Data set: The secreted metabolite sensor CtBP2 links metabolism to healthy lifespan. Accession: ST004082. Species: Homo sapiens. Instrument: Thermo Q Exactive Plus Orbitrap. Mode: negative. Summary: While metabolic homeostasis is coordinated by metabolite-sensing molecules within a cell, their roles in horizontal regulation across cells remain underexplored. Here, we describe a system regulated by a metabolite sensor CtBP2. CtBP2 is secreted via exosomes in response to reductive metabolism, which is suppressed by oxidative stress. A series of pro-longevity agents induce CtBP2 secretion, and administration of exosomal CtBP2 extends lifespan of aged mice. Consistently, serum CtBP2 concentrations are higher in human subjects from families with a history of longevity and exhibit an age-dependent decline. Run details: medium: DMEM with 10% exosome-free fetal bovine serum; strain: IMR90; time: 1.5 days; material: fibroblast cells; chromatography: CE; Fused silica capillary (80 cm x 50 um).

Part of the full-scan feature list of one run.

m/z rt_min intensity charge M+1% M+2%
76.970 6.32 1.7e4 - - -
387.117 6.32 1.1e5 1 14 2
75.562 6.32 1.8e4 - - -
485.094 6.32 1.7e4 1 22 -
583.071 6.32 1.4e4 1 14 -
173.093 6.32 8.2e3 - - -
779.025 6.32 5.4e3 - - -
494.252 6.32 4.8e3 1 21 -
108.996 6.33 3.5e4 - - -
88.988 6.33 2.8e4 - - -
94.981 6.34 4.4e4 - - -
315.254 6.36 7.3e3 - - -
203.104 6.38 7.0e3 - - -
98.974 6.39 6.5e3 - - -
445.053 6.40 2.0e5 1 11 2
108.996 6.40 3.7e4 - - -
543.029 6.40 3.1e4 1 11 7
88.988 6.40 3.0e4 - - -
641.006 6.40 1.6e4 1 15 -
738.982 6.40 1.2e4 1 12 -
836.962 6.40 6.0e3 - - -
293.151 6.41 6.3e3 - - -
299.259 6.42 6.7e3 1 19 -
308.125 6.42 6.5e3 - - -
610.799 6.43 2.6e4 - - -
327.135 6.43 5.7e3 1 16 -
178.973 6.43 4.8e3 - - -
236.902 6.44 1.2e4 - - -
445.126 6.44 1.1e4 2 27 -
429.058 6.44 1.0e4 1 10 -
135.045 6.44 8.4e3 - - -
297.243 6.45 1.3e4 1 21 -
295.228 6.45 7.2e3 1 20 -
176.936 6.47 2.9e4 - - -
75.562 6.47 1.6e4 - - -
131.046 6.47 1.3e4 - - -
329.190 6.48 8.4e3 1 16 -
144.992 6.49 5.1e3 - - -
108.996 6.50 3.7e4 - - -
131.046 6.50 2.6e4 1 4 -
229.023 6.50 7.1e3 - - -
176.936 6.51 3.0e4 - - -
277.155 6.51 1.3e4 1 16 -
271.228 6.51 8.1e3 - - -
386.236 6.52 8.0e3 1 25 -
96.968 6.52 4.9e3 - - -
292.130 6.53 5.3e3 - - -
335.075 6.54 1.1e4 - - -
216.928 6.54 9.2e3 - - -
378.133 6.54 7.8e3 1 19 -
510.858 6.54 6.5e3 - - -
421.226 6.54 5.6e3 1 21 -
273.120 6.55 7.9e3 1 12 -
108.996 6.56 3.7e4 1 2 -
76.970 6.57 1.8e4 - - -
174.947 6.58 4.2e4 - - -
626.990 6.58 1.5e4 - - -
439.096 6.58 6.2e3 - - -
333.059 6.58 2.1e5 1 10 2
431.036 6.58 2.6e4 1 12 -
529.012 6.58 1.7e4 1 11 -
724.966 6.58 4.8e3 - - -
94.981 6.60 4.9e4 - - -
377.113 6.60 1.9e4 1 13 6
475.090 6.60 5.4e3 - - -
364.118 6.61 1.4e4 - - -
376.118 6.61 1.0e4 - - -
265.119 6.61 5.5e3 - - -
353.200 6.62 8.2e3 1 16 -
324.093 6.63 4.6e4 1 13 -
231.135 6.63 1.5e4 1 13 -
422.070 6.63 1.2e4 1 13 -
520.047 6.63 8.8e3 - - -
618.024 6.63 6.6e3 - - -
289.166 6.64 5.3e4 1 14 -
108.996 6.64 3.7e4 - - -
307.115 6.64 1.2e4 - - -
308.098 6.64 1.8e5 1 13 2
406.075 6.64 5.6e4 1 10 3
269.212 6.64 9.5e3 1 22 -
700.006 6.64 8.4e3 - - -
504.052 6.65 3.0e4 1 13 -
602.029 6.65 2.9e4 1 13 6
277.181 6.65 8.9e3 - - -
343.091 6.66 5.2e4 1 13 -
246.109 6.67 7.6e3 - - -
488.074 6.67 6.7e3 1 23 -
441.068 6.67 5.2e3 - - -
390.097 6.68 3.0e4 1 10 -
251.104 6.68 8.3e3 - - -
362.102 6.68 5.1e3 - - -
290.088 6.70 2.1e4 1 11 -
388.065 6.70 1.0e4 - - -
257.150 6.70 6.8e3 - - -
94.981 6.71 4.6e4 - - -
176.936 6.71 3.0e4 - - -
75.562 6.71 1.8e4 - - -
334.879 6.71 1.6e4 - - -
155.002 6.71 1.4e4 - - -
371.059 6.71 8.6e3 1 28 -
270.207 6.71 7.1e3 - - -
412.882 6.71 6.6e3 - - -
314.905 6.71 6.5e3 - - -
292.923 6.72 1.2e5 - - -
512.822 6.72 1.9e4 - - -
432.856 6.72 9.1e3 - - -
217.119 6.72 9.0e3 - - -
221.093 6.72 5.2e3 - - -
280.103 6.73 5.4e3 - - -
333.091 6.74 5.4e4 1 16 4
192.049 6.74 1.2e4 - - -
261.134 6.74 9.2e3 1 17 -
348.087 6.74 5.4e3 - - -
289.115 6.75 9.9e4 1 12 -
387.092 6.75 2.9e4 1 16 -
431.068 6.75 1.5e4 1 21 -
271.105 6.75 1.1e4 1 18 -
583.046 6.75 1.0e4 - - -
485.069 6.76 9.2e3 - - -
279.233 6.76 4.7e3 - - -
241.059 6.77 7.4e4 1 5 -
76.970 6.77 2.0e4 - - -
288.127 6.77 8.8e3 1 19 -
534.990 6.77 8.6e3 - - -
437.013 6.77 7.7e3 - - -
423.161 6.77 6.0e3 - - -
632.967 6.77 4.9e3 - - -
339.036 6.77 1.6e4 - - -
253.217 6.77 1.4e4 1 20 -
325.184 6.77 1.2e4 - - -
232.094 6.77 6.7e3 - - -
311.168 6.78 2.6e4 1 19 7
242.176 6.78 2.1e4 1 18 -
409.145 6.78 9.3e3 1 27 -
342.076 6.78 8.9e3 - - -
373.101 6.79 9.7e3 - - -
275.125 6.80 5.0e4 1 12 -
304.115 6.81 1.5e5 1 12 1
402.091 6.81 2.6e4 1 12 -
500.068 6.81 1.0e4 1 15 -
598.045 6.81 7.9e3 - - -
696.020 6.81 6.4e3 - - -
108.996 6.83 3.8e4 - - -
251.201 6.83 6.5e3 - - -
288.120 6.83 4.2e4 1 13 -
282.065 6.83 1.8e4 1 12 -
380.042 6.83 1.7e4 1 9 -
386.097 6.83 6.3e3 - - -
478.019 6.83 4.9e3 - - -
277.184 6.83 4.9e3 - - -
221.131 6.84 1.0e4 - - -
154.947 6.84 5.2e3 - - -
297.153 6.86 1.7e4 1 20 -
555.994 6.86 5.4e3 - - -
561.002 6.87 9.7e3 - - -
463.025 6.87 9.6e3 1 18 -
395.129 6.87 4.8e3 - - -
273.038 6.88 1.7e5 1 7 2
267.072 6.88 4.4e4 1 11 -
371.015 6.88 2.1e4 1 6 -
365.049 6.88 1.8e4 1 8 -
468.991 6.88 1.5e4 - - -
566.968 6.88 1.4e4 - - -
309.174 6.88 1.1e4 1 17 -
249.186 6.89 7.1e3 1 22 -
96.968 6.89 5.2e3 - - -
259.130 6.90 2.6e4 1 15 -
211.134 6.90 1.1e4 1 10 -
290.099 6.90 8.1e3 - - -
414.845 6.90 6.6e3 - - -
293.114 6.90 5.6e3 - - -
357.106 6.90 4.9e3 - - -
75.562 6.91 1.9e4 - - -
225.186 6.91 6.7e3 1 24 -
254.913 6.91 6.3e3 - - -
294.982 6.91 4.8e3 - - -
390.900 6.92 5.5e4 - - -
94.981 6.92 4.6e4 - - -
108.996 6.92 4.0e4 - - -
227.201 6.92 3.5e4 1 18 -
176.936 6.92 3.3e4 - - -
328.045 6.92 8.8e3 - - -
352.890 6.92 5.4e3 - - -
274.104 6.93 2.2e4 1 11 -
286.060 6.94 2.1e4 1 12 5
719.010 6.94 4.9e3 - - -
108.996 6.95 3.6e4 - - -
425.080 6.96 7.2e4 1 13 9
523.057 6.96 2.4e4 1 16 7
76.970 6.96 1.6e4 - - -
621.034 6.96 6.8e3 - - -
481.137 6.96 6.3e3 2 45 -
158.925 6.96 6.8e3 - - -
275.104 6.97 5.4e3 - - -
671.942 6.98 1.2e4 - - -
226.083 6.98 4.8e3 - - -
573.966 6.99 2.3e4 - - -
343.020 6.99 6.6e3 - - -
952.988 6.99 5.2e3 - - -
475.989 7.00 5.4e4 1 6 3
757.033 7.00 1.8e4 - - -
855.010 7.00 1.1e4 - - -
940.098 7.00 9.9e3 - - -
378.012 7.01 9.0e4 1 7 4
659.055 7.01 3.3e4 1 11 -
95.962 7.01 7.5e3 - - -
842.122 7.02 2.7e4 1 17 -
252.087 7.02 1.7e4 1 15 -
241.119 7.02 6.2e3 - - -
245.043 7.02 1.3e5 1 7 1
561.078 7.02 8.1e4 1 12 -
744.143 7.02 5.5e4 1 16 6
927.210 7.02 2.9e4 1 24 11
75.561 7.02 1.4e4 - - -
1025.187 7.02 1.0e4 - - -
428.109 7.02 7.4e3 - - -
228.064 7.02 5.0e3 - - -
425.145 7.03 2.8e5 1 13 3
168.043 7.03 2.5e5 1 5 -
463.101 7.03 1.9e5 1 13 3
244.059 7.03 1.8e5 1 6 2
646.167 7.03 1.0e5 1 15 5
182.059 7.03 9.7e4 1 7 -
427.125 7.03 7.1e4 1 12 -
608.211 7.03 7.1e4 1 17 3
258.074 7.03 5.2e4 1 6 -
559.089 7.03 4.2e4 1 14 -
548.190 7.03 4.1e4 1 18 -
829.233 7.03 3.9e4 1 23 -
122.985 7.03 3.6e4 - - -
278.046 7.03 3.2e4 - - -
644.178 7.03 3.1e4 1 18 -
742.154 7.03 2.7e4 1 15 -
610.191 7.03 2.6e4 1 18 -
521.133 7.03 2.4e4 1 12 -
925.221 7.03 1.8e4 1 35 -
152.012 7.03 1.6e4 - - -
365.124 7.03 1.6e4 1 9 -
791.278 7.03 1.5e4 1 26 -
1012.300 7.03 1.5e4 1 35 -
338.067 7.03 1.5e4 - - -
793.257 7.03 1.3e4 - - -
731.256 7.03 1.1e4 1 24 -
695.155 7.03 9.1e3 - - -
256.236 7.03 9.0e3 - - -
737.700 7.03 8.3e3 - - -
827.244 7.03 8.2e3 1 32 -
704.199 7.03 7.2e3 - - -
539.089 7.03 7.2e3 - - -
694.161 7.03 7.0e3 - - -
98.974 7.03 6.9e3 - - -
834.683 7.03 6.5e3 - - -
243.077 7.03 5.7e3 - - -
166.066 7.03 5.6e3 - - -
786.689 7.03 5.1e3 - - -
226.048 7.03 4.8e3 - - -
793.133 7.03 4.8e3 - - -
461.112 7.04 5.4e4 1 9 3
376.023 7.04 1.0e4 - - -
110.985 7.04 9.0e3 - - -
358.013 7.04 7.7e3 - - -
835.676 7.04 7.2e3 - - -
785.694 7.04 6.3e3 - - -
683.008 7.04 5.5e3 - - -
557.100 7.04 5.3e3 - - -
740.165 7.04 5.1e3 - - -
701.599 7.05 8.5e3 - - -
541.078 7.05 6.4e3 - - -
256.094 7.06 5.7e3 - - -
416.615 7.07 1.2e4 - - -
260.089 7.07 5.6e3 - - -
855.009 7.07 5.5e3 - - -
682.212 7.07 5.3e3 - - -
401.169 7.08 3.1e4 1 17 -
499.146 7.08 2.4e4 1 13 -
146.082 7.08 2.0e4 1 10 -
597.123 7.08 1.5e4 - - -
75.561 7.08 1.4e4 - - -
237.113 7.08 9.0e3 - - -
247.093 7.08 8.5e3 - - -
175.072 7.08 6.8e3 - - -
671.943 7.08 6.2e3 - - -
695.100 7.08 5.0e3 - - -
316.080 7.09 1.4e5 1 10 2
292.923 7.09 3.4e4 - - -
414.057 7.09 2.4e4 1 8 -
390.900 7.09 9.3e3 - - -
88.040 7.09 7.4e3 - - -
199.170 7.09 1.7e5 1 12 -
535.190 7.09 2.1e4 1 24 -
783.073 7.09 7.7e3 - - -
219.106 7.10 9.8e4 1 5 -
437.214 7.10 4.1e4 1 19 -
587.119 7.10 2.6e4 1 15 -
697.983 7.10 1.5e4 - - -
685.095 7.10 1.3e4 1 17 -
288.065 7.10 1.2e4 - - -
281.099 7.10 7.1e3 - - -
839.126 7.10 6.1e3 - - -
489.142 7.11 3.9e4 1 14 -
525.187 7.11 7.3e3 - - -
704.560 7.11 7.0e3 - - -
992.180 7.11 6.5e3 - - -
426.035 7.12 9.1e3 - - -
504.026 7.12 5.2e3 - - -
760.627 7.13 1.2e4 2 99 -
894.203 7.13 1.0e4 - - -
153.036 7.13 6.7e3 - - -
809.114 7.14 6.8e4 - - -
255.233 7.14 5.3e4 - - -
288.066 7.14 4.1e4 1 11 -
760.125 7.14 2.7e4 1 44 -
328.058 7.14 2.0e4 1 20 -
796.226 7.14 1.6e4 1 35 -
962.657 7.14 1.1e4 1 44 -
711.637 7.14 1.0e4 - - -
696.030 7.14 6.2e3 - - -
405.050 7.14 5.5e3 - - -
711.136 7.15 2.6e5 1 27 8
272.088 7.15 1.7e5 1 12 -
920.244 7.15 1.1e5 1 48 14
152.534 7.15 7.3e4 - - -
815.690 7.15 6.0e4 2 55 -
1018.221 7.15 5.8e4 1 50 17
682.014 7.15 5.6e4 1 11 -
307.073 7.15 4.4e4 - - -
864.679 7.15 4.3e4 2 70 -
307.076 7.15 4.1e4 - - -
969.234 7.15 3.1e4 2 60 -
76.520 7.15 2.3e4 - - -
913.667 7.15 1.9e4 2 71 -
920.745 7.15 1.9e4 - - -
1018.722 7.15 1.4e4 1 41 -
210.088 7.15 1.1e4 - - -
766.702 7.15 1.0e4 2 68 -
79.017 7.15 9.3e3 - - -
128.035 7.15 8.3e3 - - -
228.099 7.15 7.5e3 - - -
733.118 7.15 6.4e3 - - -
227.103 7.15 5.7e3 - - -
254.078 7.15 2.0e4 - - -
635.142 7.15 9.5e3 1 33 -
344.032 7.15 6.3e3 - - -
222.077 7.15 5.5e3 - - -
153.532 7.15 5.4e3 - - -
160.007 7.15 5.1e3 - - -
143.046 7.15 4.9e3 - - -
810.116 7.16 1.9e4 - - -
502.030 7.17 1.1e5 1 13 3
261.109 7.17 6.4e4 1 8 -
600.007 7.17 4.5e4 - - -
907.091 7.17 2.0e4 - - -
75.561 7.17 1.6e4 - - -
524.012 7.17 4.7e3 - - -
236.093 7.18 5.8e4 1 11 -
243.098 7.18 4.7e4 - - -
697.984 7.18 2.1e4 - - -
359.086 7.18 9.1e3 - - -
795.960 7.18 7.5e3 - - -
154.947 7.18 5.4e3 - - -
76.970 7.19 1.5e4 - - -
158.925 7.19 7.8e3 - - -
200.129 7.19 7.5e3 - - -
475.989 7.19 6.4e3 - - -
144.992 7.19 4.7e3 - - -
176.936 7.20 2.8e4 - - -
96.960 7.20 6.5e3 - - -
573.966 7.20 4.8e3 - - -
202.108 7.21 5.4e4 1 11 -
217.083 7.21 1.1e4 - - -
171.006 7.21 9.8e3 - - -
250.093 7.21 9.8e3 - - -
265.148 7.21 7.5e4 1 9 3
272.054 7.21 5.2e4 1 9 -
363.124 7.21 1.6e4 1 12 -
370.031 7.21 9.0e3 - - -
229.083 7.21 8.2e3 - - -
241.012 7.22 3.6e4 1 7 -
338.988 7.22 6.7e3 - - -
217.083 7.24 1.3e5 1 10 1
154.027 7.25 5.2e4 - - -
94.981 7.25 4.5e4 - - -
391.571 7.25 4.4e4 2 31 -
784.150 7.25 2.8e4 1 37 -
252.004 7.25 2.1e4 - - -
315.060 7.25 1.9e4 1 9 -
201.113 7.25 1.3e4 1 10 -
413.036 7.25 6.8e3 - - -
882.127 7.25 6.5e3 1 35 -
511.013 7.25 5.7e3 - - -
545.934 7.25 5.5e3 - - -
168.043 7.26 1.3e4 - - -
349.981 7.26 6.0e3 - - -
643.911 7.26 5.0e3 - - -
447.958 7.26 4.8e3 - - -
220.065 7.27 1.6e4 1 6 -
76.970 7.28 1.7e4 - - -
249.055 7.28 1.0e4 - - -
216.928 7.28 8.5e3 - - -
610.799 7.29 2.0e4 - - -
